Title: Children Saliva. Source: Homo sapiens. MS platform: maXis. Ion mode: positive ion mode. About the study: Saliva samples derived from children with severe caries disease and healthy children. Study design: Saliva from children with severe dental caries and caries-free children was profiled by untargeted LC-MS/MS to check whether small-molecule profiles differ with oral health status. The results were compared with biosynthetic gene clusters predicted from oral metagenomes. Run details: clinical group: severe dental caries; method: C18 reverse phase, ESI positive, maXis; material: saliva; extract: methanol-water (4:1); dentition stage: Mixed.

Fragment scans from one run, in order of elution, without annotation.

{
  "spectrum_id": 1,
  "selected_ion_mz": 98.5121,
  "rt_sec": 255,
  "MZ": [82.9947,87.0046,77.9991,89.9452],
  "int": [100,82,64,26]
}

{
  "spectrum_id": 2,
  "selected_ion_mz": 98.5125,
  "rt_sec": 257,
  "MZ": [98.5132,89.5076,87.0043,78.0001,81.9375],
  "int": [100,38,27,22,18]
}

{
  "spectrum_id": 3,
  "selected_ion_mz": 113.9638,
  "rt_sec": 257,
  "MZ": [113.9640,87.0735],
  "int": [100,3]
}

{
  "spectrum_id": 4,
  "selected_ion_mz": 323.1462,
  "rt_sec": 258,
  "MZ": [304.0921,217.9904,113.9765,257.0266,173.1130,210.9802,307.2090,321.2867,182.9910,172.9604,253.1922,260.9003,321.1977,196.9622,310.1268,254.9579,274.8478,289.1954,275.1546,307.2565,216.9909],
  "int": [100,87,79,71,69,65,65,64,63,62,58,58,57,53,52,43,42,42,42,41,34]
}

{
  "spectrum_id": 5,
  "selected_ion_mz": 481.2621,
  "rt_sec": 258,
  "MZ": [207.0998,177.0907,283.1524,359.2011,253.1359,313.1969,183.0260,419.2282,299.0552,290.8353,302.0620,323.2224,354.1512,207.0685,329.2028,423.8517,424.0817,267.1373,339.0534,377.2104,390.8534,463.0778],
  "int": [100,72,68,62,34,25,24,22,21,20,19,16,14,13,13,13,13,13,13,13,13,13]
}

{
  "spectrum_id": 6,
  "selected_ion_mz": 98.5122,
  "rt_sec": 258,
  "MZ": [87.0050,78.0738],
  "int": [100,42]
}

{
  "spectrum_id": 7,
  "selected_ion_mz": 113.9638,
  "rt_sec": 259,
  "MZ": [113.9616,100.9418,80.9893,95.0523],
  "int": [100,33,28,18]
}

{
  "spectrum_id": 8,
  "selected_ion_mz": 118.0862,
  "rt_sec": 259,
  "MZ": [118.0874,118.1487],
  "int": [100,2]
}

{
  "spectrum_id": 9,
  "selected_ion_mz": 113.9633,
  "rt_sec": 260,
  "MZ": [113.9654,90.9454],
  "int": [100,12]
}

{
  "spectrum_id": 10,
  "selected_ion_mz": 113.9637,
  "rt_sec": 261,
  "MZ": [113.9626,90.9484,102.5817],
  "int": [100,8,3]
}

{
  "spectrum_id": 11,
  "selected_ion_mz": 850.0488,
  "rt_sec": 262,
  "MZ": [807.9994,809.0021,850.0596,675.9775,565.9701,809.9999,175.9898,808.1072,227.9234,363.1864,569.9587,319.9290,446.8079,565.0956,668.1694,506.8006,268.8190,543.9572,518.9965,310.1223,617.2343,612.6104],
  "int": [100,36,35,32,16,15,14,13,12,11,11,11,11,9,9,9,9,9,9,8,8,8]
}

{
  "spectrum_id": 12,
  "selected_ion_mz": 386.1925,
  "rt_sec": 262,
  "MZ": [386.1910,157.1680,149.0601,345.0215,220.9735,95.0957,199.0187,158.1751,357.9455,371.3196,367.8558,158.1517,346.9683,339.1245,325.2350,222.0897,353.2350,160.9756,342.9296,213.9452,361.8525,176.9450],
  "int": [100,33,27,25,25,24,24,21,21,19,19,18,17,17,16,15,15,15,14,14,13,13]
}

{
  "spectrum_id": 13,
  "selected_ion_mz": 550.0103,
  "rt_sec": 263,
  "MZ": [526.9933,538.4957,115.9630,550.0092,491.1057,502.3308,144.9766,437.4664,512.2116,282.9150,339.9615,517.9765,527.4354,133.9687,250.9163,330.9615,432.9435,463.8439,510.9985,528.0265,206.9595,507.0400],
  "int": [100,27,22,22,10,10,10,9,9,9,9,8,8,8,8,8,8,7,7,7,7,7]
}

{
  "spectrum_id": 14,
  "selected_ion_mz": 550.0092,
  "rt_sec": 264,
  "MZ": [115.9589,526.9977,527.4964,133.9732,471.5237,166.9507,228.9090,508.9913,258.9625,366.8641,546.1559,284.1977,113.9619,237.9206,538.4996,229.9207,545.9461,210.8347,536.5069,198.8682,546.0279,488.9272],
  "int": [100,91,51,34,26,22,22,21,21,20,19,19,17,16,16,15,14,14,14,14,14,13]
}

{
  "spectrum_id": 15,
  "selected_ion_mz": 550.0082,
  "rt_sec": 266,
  "MZ": [526.9957,527.4940,538.4991,538.5308,115.9605,527.9958,362.9192,517.9957,164.9971,133.0862,335.8442,238.9547,494.0100,536.9920,232.0021,524.8304,449.8694,201.1347,161.0654,300.0307,250.9101,532.0366],
  "int": [100,71,29,28,28,23,21,18,17,16,14,14,13,13,13,13,12,12,12,12,12,12]
}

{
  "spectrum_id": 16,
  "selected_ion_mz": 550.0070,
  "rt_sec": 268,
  "MZ": [115.9602,526.9865,538.5180,527.9966,527.4974,527.4691,525.9792,505.8846,509.1947,131.9728,442.8062,184.9450,216.9692,508.9886,518.0019,351.1321,437.9637,133.9739,535.1516,250.0837,511.0901,451.0874],
  "int": [100,94,53,49,48,47,43,38,30,27,27,27,26,25,24,24,23,21,21,20,19,19]
}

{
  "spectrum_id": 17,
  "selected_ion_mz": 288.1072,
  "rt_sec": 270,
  "MZ": [288.1072,167.0138,286.1133,113.0607,187.0173,284.9105,276.0836,136.0727,254.9572,131.0576,107.0552,281.2244,161.0105,188.0249,184.0409,269.0263,265.0814,168.0111,212.8860,186.8967,239.1377,266.0921],
  "int": [100,44,24,10,9,9,8,8,8,7,7,7,7,6,6,6,6,6,6,5,5,5]
}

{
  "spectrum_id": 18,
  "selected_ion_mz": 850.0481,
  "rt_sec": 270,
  "MZ": [808.0004,850.0486,809.0047,675.9807,563.9698,809.9979,461.0226,562.0179,715.2181,400.9886,219.8249,247.9289,397.3757,345.0710,215.9723,245.9397,299.9262,809.0691,644.9944,328.9713,774.9457,264.0405],
  "int": [100,40,23,15,10,9,9,9,8,8,7,7,6,6,6,6,6,6,6,6,5,5]
}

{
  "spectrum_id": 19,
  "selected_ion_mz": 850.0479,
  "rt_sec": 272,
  "MZ": [808.0048,850.0584,809.0051,185.9459,299.9349,153.1270,408.9893,184.9651,662.2951,777.0049,431.9519,408.8607,309.0981,563.9883,674.0626,237.9789,451.9529,583.9926,758.0883,348.9767,227.9351,317.9366],
  "int": [100,50,23,13,13,12,9,9,8,8,8,8,8,8,7,7,7,7,7,6,6,6]
}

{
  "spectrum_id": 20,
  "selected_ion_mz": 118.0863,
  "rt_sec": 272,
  "MZ": [118.0851,118.1191],
  "int": [100,2]
}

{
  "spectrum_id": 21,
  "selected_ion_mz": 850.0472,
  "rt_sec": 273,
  "MZ": [808.0001,850.0461,809.0086,675.9760,543.9713,548.3274,269.9803,292.2056,115.9592,548.8076,745.7482,843.0765,452.9278,561.1774,227.9298,369.2184,688.9693,655.9902,719.9205,727.8922,787.9823,809.9824],
  "int": [100,31,11,11,9,8,7,7,6,6,6,5,5,5,5,5,5,5,5,5,5,5]
}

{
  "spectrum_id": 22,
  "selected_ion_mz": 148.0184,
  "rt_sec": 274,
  "MZ": [130.0095,133.9607,105.9543,123.9616,129.9298,106.9091,106.0031],
  "int": [100,40,25,23,19,18,16]
}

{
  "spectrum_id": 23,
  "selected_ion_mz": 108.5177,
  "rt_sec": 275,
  "MZ": [87.0023,86.0085,98.0140,77.9987,90.9499,97.9466],
  "int": [100,96,91,54,49,48]
}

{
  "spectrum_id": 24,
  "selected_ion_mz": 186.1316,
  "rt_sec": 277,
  "MZ": [163.1159,186.1288,181.9496,145.9274,75.0268,93.0314,165.9404,141.0891,99.9725,158.1112,129.9550,145.9536,116.9759,145.9889,101.9993,131.9692,151.9758,161.9673],
  "int": [100,39,29,26,24,22,22,21,20,20,19,18,18,15,15,14,8,4]
}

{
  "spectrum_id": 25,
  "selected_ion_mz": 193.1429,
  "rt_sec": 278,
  "MZ": [123.9628,82.0667,128.1322,171.9908,153.1083,174.9514,169.9530,148.9906,135.1169],
  "int": [100,99,96,70,69,48,46,31,11]
}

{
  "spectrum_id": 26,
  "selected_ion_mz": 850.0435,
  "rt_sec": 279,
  "MZ": [808.0002,850.0433,809.0078,231.0665,173.9924,693.6753,675.9767,622.2355,230.9320,273.0881,247.9323,596.9137,543.0238,299.9217,236.9575,335.0368,618.7164,266.9615,631.5533,526.4031,810.0264,276.0966],
  "int": [100,48,26,10,8,8,8,8,7,7,7,6,6,6,5,5,5,5,5,5,5,5]
}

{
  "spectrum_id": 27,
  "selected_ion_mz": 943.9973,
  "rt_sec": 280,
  "MZ": [943.9935,272.9059,582.4987,410.0249,421.3533,923.0018,507.7665,586.3108,826.8594,758.6450,457.1240,710.9729,885.2460,267.0687,867.2699,582.0960,581.9257,550.7307,728.6590,901.3687,498.4101,607.5291],
  "int": [100,23,22,19,19,18,17,17,17,17,16,16,16,15,15,14,14,13,13,13,12,11]
}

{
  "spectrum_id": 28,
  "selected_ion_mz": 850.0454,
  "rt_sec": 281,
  "MZ": [808.0027,809.0026,349.9861,288.8316,340.9274,167.9399,479.9597,444.0490,228.9117,724.0650,258.9730,680.8558,508.1329,289.9983,454.9526,486.5081,302.9726,578.8517,703.8207,288.9949,165.9612,263.0714],
  "int": [100,43,14,12,11,10,9,9,9,9,9,8,8,8,8,8,7,7,7,7,7,7]
}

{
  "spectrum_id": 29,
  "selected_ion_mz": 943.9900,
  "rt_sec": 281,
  "MZ": [943.9922,500.8947,494.2468,400.6980,749.3993,625.5809,813.0875,710.2021,753.9418,314.9860,461.2236,719.9108,275.8433,859.2462,928.2968,177.0892,839.9318,450.8901,738.0372,381.2333,484.8999,861.0172],
  "int": [100,24,20,18,16,16,14,12,12,11,11,10,10,10,9,8,8,8,8,8,7,7]
}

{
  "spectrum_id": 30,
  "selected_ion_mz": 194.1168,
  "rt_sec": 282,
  "MZ": [194.1147,151.9498,136.0465,99.9883,152.9375,177.0376,170.9431,154.1309],
  "int": [100,25,21,18,15,13,12,5]
}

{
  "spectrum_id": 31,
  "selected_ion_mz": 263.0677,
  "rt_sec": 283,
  "MZ": [263.0700,229.1519,176.9328,205.1366,152.9790,153.0122,219.2129,99.0796,186.9656,220.9993,217.0462,135.1298],
  "int": [100,16,12,10,9,9,9,8,7,6,6,1]
}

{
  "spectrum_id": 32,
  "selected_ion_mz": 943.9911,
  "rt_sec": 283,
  "MZ": [943.9890,635.3674,700.1736,521.4510,460.9088,212.9171,227.1134,260.1634,594.6802,619.6226,188.1282,475.7477,612.0086,510.5937,319.0191,378.9983,906.1569,380.9436,528.2223,855.0895,326.8541,836.6375],
  "int": [100,19,17,16,15,15,14,13,11,11,11,10,10,10,10,8,8,8,8,8,7,7]
}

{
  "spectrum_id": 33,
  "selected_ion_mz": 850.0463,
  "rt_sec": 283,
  "MZ": [808.0108,850.0413,809.0161,299.9340,675.9895,601.0771,271.0016,319.9368,180.9330,263.0798,359.9459,393.8202,809.0911,431.9387,543.9504,240.0824,305.0532,399.0412,248.9207,318.9289,735.3376,676.0364],
  "int": [100,27,26,19,17,11,10,8,8,8,8,8,8,8,7,7,7,7,7,7,7,6]
}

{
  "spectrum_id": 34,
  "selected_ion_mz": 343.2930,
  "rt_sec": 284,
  "MZ": [240.2321,343.2937,259.8463,241.2403,184.1746,204.1582,301.0294,102.1110,283.9397,151.9396,115.9607,298.9534,299.1293,183.1204,283.2518,297.2013,242.2325,95.0979,163.1415,302.0907,306.2087,313.1434],
  "int": [100,20,11,11,11,11,10,10,10,9,8,8,8,8,7,7,7,7,7,7,7,6]
}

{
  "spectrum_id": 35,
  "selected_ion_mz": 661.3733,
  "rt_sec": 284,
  "MZ": [629.3409,207.1013,239.1248,283.1512,163.0708,177.0901,630.3434,597.3210,178.0825,615.0233,598.3289,313.1631,315.1706,597.2844,598.5512,240.1338,638.5679,378.0106,388.1815,626.8961,254.1349,327.9649],
  "int": [100,94,90,80,56,54,45,38,21,19,18,17,16,16,15,14,13,13,13,12,12,12]
}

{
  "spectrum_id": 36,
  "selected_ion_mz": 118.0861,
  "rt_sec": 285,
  "MZ": [118.0881,107.5182],
  "int": [100,20]
}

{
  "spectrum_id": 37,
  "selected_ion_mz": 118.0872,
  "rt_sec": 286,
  "MZ": [118.0870],
  "int": [100]
}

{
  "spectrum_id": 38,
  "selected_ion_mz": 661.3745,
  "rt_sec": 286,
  "MZ": [283.1485,177.0898,359.2020,207.0974,315.1783,208.0961,597.3247,535.0478,544.4828,433.1333,595.9781,272.1002,543.1025,659.3577,225.1044,557.7381,598.3129,659.3134,540.3076,630.3810,627.3343,584.0439],
  "int": [100,78,69,64,49,45,45,36,36,35,31,30,30,28,28,28,28,28,26,26,26,25]
}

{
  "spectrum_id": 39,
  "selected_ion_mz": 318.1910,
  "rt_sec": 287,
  "MZ": [113.0596,260.0220,224.0758,156.9914,121.0830,114.0687,295.0283,207.0978,195.1016,113.0799,316.1355,114.9532,301.1634,308.8938,262.1472,143.1084,194.9907,297.0903,279.0804],
  "int": [100,12,11,9,9,8,8,8,8,7,7,7,7,7,6,6,5,5,5]
}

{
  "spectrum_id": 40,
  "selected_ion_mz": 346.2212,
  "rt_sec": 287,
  "MZ": [207.0968,223.1096,177.0859,245.1273,209.1053,261.1341,237.1068,163.0693,187.1063,186.1172,163.1549,153.0042,249.0211,324.8202,113.0584,81.0659,205.0236,115.0751,325.0571,256.1569,275.2054,301.0640],
  "int": [100,66,63,29,27,19,17,17,16,16,16,15,15,15,15,15,14,13,13,13,13,12]
}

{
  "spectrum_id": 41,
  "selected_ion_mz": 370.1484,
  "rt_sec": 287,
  "MZ": [281.1024,282.1067,368.2063,347.6611,161.1003,111.0471,341.2361,259.1209,197.1083,368.1823,264.9850,324.1353,295.1465,310.8856,195.0283,322.1679,347.2467],
  "int": [100,18,12,8,7,6,6,6,5,5,5,5,5,4,4,4,4]
}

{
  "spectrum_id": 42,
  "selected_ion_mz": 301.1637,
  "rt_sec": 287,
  "MZ": [113.0601,299.1763,133.9258,250.0143,163.0308,195.1006,165.0909,194.9344,195.0675,228.9867,284.1227,114.0611,232.9378,286.0769,266.2618,267.1974,279.0797,230.9307,281.2517,169.0420],
  "int": [100,37,24,23,22,21,17,16,15,15,14,14,12,12,11,11,11,10,10,9]
}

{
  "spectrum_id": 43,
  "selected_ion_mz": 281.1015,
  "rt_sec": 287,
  "MZ": [281.1010,83.0508,139.0774,97.9701,241.0269,211.9316,257.1044,213.9455,229.0584,279.2281,279.1871,219.1294,123.1171],
  "int": [100,53,28,25,23,20,18,16,15,13,11,8,4]
}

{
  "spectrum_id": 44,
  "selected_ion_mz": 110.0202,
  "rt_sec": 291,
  "MZ": [87.0039,110.0203,99.0155,77.9985,96.0104,100.0157,90.0108,82.9964,76.9965,100.9413],
  "int": [100,75,30,22,15,14,13,10,9,5]
}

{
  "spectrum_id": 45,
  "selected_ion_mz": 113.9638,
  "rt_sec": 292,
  "MZ": [113.9621,92.0006,91.9623],
  "int": [100,17,6]
}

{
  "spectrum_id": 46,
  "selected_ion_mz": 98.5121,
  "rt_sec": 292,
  "MZ": [87.0035,78.0006,87.0709],
  "int": [100,45,5]
}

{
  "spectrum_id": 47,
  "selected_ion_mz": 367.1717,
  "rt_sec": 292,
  "MZ": [367.1731,295.1521,237.1065,296.1531,223.1284,295.1152,239.1269,269.9032,338.0966,204.1427,297.1712,169.0890,113.9602,285.1760],
  "int": [100,15,3,2,1,1,1,1,1,1,1,1,1,1]
}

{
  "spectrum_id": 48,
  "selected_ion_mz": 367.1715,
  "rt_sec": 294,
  "MZ": [367.1731,295.1476,166.0612,365.1375,121.0051,101.0609,223.1245,220.1873,237.1083,83.0236,182.0735,281.1301,343.1636,95.0842,302.9960,331.1831,296.1570,306.8654,241.1459,315.9241,326.6784],
  "int": [100,12,2,2,2,2,2,2,2,2,2,2,2,1,1,1,1,1,1,1,1]
}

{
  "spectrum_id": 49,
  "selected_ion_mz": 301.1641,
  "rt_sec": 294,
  "MZ": [113.0611,290.0743,284.2599,114.0622,276.0284,193.0577,145.0961,215.0779,228.0582,244.0729,283.0839,259.2552,249.2187,191.1046,219.1733,283.1742,209.1195,184.0381,242.9436,278.0645],
  "int": [100,14,13,11,11,10,9,8,8,8,8,7,7,7,7,6,6,6,6,5]
}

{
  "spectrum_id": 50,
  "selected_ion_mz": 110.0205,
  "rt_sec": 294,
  "MZ": [87.0031,110.0223,81.9392,96.0131],
  "int": [100,86,42,40]
}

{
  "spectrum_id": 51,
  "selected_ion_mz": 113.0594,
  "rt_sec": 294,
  "MZ": [100.9430,80.0932],
  "int": [100,14]
}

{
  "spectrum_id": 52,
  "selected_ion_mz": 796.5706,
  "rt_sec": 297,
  "MZ": [421.3171,376.2597,422.3197,377.2621,302.1837],
  "int": [100,66,17,12,5]
}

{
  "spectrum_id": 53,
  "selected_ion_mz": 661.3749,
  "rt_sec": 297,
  "MZ": [315.1778,283.1507,207.0985,177.0889,316.1804,284.1542,208.1021,629.3508,178.0895,253.1419],
  "int": [100,92,74,52,17,14,7,6,6,5]
}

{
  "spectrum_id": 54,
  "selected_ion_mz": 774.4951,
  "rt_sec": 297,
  "MZ": [398.2393,399.2439,774.5037,319.1679,165.9177,248.9352,661.5153,757.1525,261.8479,398.3885],
  "int": [100,18,9,6,5,5,5,5,5,5]
}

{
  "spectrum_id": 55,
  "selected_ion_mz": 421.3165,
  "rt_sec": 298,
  "MZ": [376.2583,421.3190,377.2628,302.1927,375.2291,332.9960,378.2706],
  "int": [100,37,36,6,5,4,4]
}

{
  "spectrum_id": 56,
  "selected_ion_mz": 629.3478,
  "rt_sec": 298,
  "MZ": [207.0992,315.1738,283.1528,177.0914,472.2558,347.1286,114.0898,263.1127,327.0965,401.2122,177.1543,508.4275,414.2153,475.0035,274.9414,390.7455,569.9536,475.5056,548.9986,375.9320,596.9998,460.0211],
  "int": [100,90,71,60,45,39,33,32,30,29,28,27,26,26,25,25,25,25,25,24,22,22]
}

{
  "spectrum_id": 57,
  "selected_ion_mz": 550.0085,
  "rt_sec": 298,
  "MZ": [526.9967,527.4962,538.4978,115.9583,526.0035,182.9630,249.8979,513.1561,399.8322,516.7720,337.9536,527.9837,250.9175,431.4955,548.0139,113.9857,211.1516,270.9197,411.9290,491.0660,248.9123,545.9422],
  "int": [100,56,52,47,23,19,18,18,17,17,16,16,16,16,16,15,15,14,14,14,14,14]
}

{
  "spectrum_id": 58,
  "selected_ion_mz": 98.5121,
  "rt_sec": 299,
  "MZ": [90.9470,90.0060,77.9954,87.0007],
  "int": [100,97,88,13]
}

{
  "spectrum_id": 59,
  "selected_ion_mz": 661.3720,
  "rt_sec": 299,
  "MZ": [283.1495,315.1797,207.0986,177.0905,284.1524,316.1855,301.1563,496.1473,163.0724,577.0771,348.2029,445.5047,330.9267,597.3116,622.1158,239.1292,630.3920,489.1324,520.6947,379.3150,335.1705,253.9172],
  "int": [100,89,56,23,20,14,12,9,8,7,7,7,6,6,6,6,6,6,6,6,5,5]
}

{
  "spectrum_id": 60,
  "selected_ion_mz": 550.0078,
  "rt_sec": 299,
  "MZ": [526.9954,527.4970,115.9578,383.9459,227.9235,332.1850,538.5029,184.9572,518.5033,362.3171,303.0806,117.9541,319.9399,332.9904,306.8579,537.9822,517.9984,474.0307,456.8985,518.9879,545.9488,419.1122],
  "int": [100,70,50,29,25,24,24,23,23,21,20,20,18,18,18,17,17,17,16,16,15,14]
}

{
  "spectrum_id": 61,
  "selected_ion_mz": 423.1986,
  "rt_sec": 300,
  "MZ": [423.2005,377.2574,376.2576,421.3129,377.3301,133.0530,150.9900,273.8196,293.1894,239.9666,310.1399,209.1155,376.7749,255.1406,313.2028,393.2317,330.0631,363.1032,135.0687,403.0220,173.1128,401.1899],
  "int": [100,92,74,43,38,31,26,25,25,24,24,23,22,21,21,21,20,20,19,18,17,17]
}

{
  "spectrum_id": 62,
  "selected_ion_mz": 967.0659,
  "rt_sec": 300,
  "MZ": [922.0133,923.0151,677.9646,426.9746,854.9455,565.9612,388.9973],
  "int": [100,28,18,6,5,4,4]
}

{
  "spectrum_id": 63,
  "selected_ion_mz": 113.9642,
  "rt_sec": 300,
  "MZ": [113.9651,86.9550,111.9705,90.9487],
  "int": [100,13,12,2]
}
